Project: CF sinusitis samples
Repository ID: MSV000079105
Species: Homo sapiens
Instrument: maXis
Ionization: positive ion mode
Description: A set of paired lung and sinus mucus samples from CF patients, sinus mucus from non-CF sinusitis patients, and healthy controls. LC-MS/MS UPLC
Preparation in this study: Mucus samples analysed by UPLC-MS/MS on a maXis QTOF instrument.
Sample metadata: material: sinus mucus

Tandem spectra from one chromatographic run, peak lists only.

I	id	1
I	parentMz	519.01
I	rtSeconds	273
# m/z;Intensität
419.86;47
424.48;60
442.48;100
447.90;47
451.49;69
461.42;49
461.82;48
480.46;79
484.86;49
519.31;74

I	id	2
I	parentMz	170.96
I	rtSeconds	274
# m/z;Intensität
116.93;42
117.93;43
121.03;48
128.99;40
134.94;100
142.98;33
150.95;46
152.95;45
154.96;38
162.46;50

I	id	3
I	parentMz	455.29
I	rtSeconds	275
# m/z;Intensität
150.07;17
165.09;100
166.10;21
260.16;10
303.21;44
304.21;15
310.55;10
328.89;12
331.34;11
368.89;9

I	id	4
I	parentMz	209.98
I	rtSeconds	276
# m/z;Intensität
115.97;86
120.95;100
124.97;74
133.98;83
134.48;48
134.94;48
140.96;56
158.97;58
172.97;45
176.98;82

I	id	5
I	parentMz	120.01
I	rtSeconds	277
# m/z;Intensität
92.05;66
106.06;51
116.93;100

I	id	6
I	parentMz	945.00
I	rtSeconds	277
# m/z;Intensität
204.08;58
223.16;70
478.28;68
696.81;72
727.67;100
765.77;62
786.76;61
807.67;70
815.18;87
945.02;89

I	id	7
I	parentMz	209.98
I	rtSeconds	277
# m/z;Intensität
88.95;59
106.96;59
122.96;81
133.98;85
140.96;73
142.99;100
150.95;85
152.95;58
158.97;76
194.91;78

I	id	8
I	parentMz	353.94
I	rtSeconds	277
# m/z;Intensität
194.91;100
223.43;62
231.91;65
248.94;65
252.12;55
273.89;58
276.89;68
287.89;62
306.92;62
312.91;70

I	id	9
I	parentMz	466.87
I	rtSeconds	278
# m/z;Intensität
214.58;44
251.85;48
316.85;100
332.88;48
352.47;45
370.88;96
372.89;68
389.90;46
397.85;52
425.14;50

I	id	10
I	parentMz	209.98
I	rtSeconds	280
# m/z;Intensität
97.96;28
106.96;47
133.98;27
140.96;100
142.99;25
143.94;25
148.92;29
157.94;26
164.06;27
174.95;33

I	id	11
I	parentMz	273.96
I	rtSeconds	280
# m/z;Intensität
116.93;100
130.94;62
168.93;76
178.13;62
188.58;72
191.88;62
201.96;63
229.91;62
251.91;74
269.92;65

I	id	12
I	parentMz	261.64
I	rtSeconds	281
# m/z;Intensität
133.98;23
180.95;52
196.92;41
200.93;68
201.93;26
218.93;41
224.94;25
236.95;100
252.64;23
254.95;33
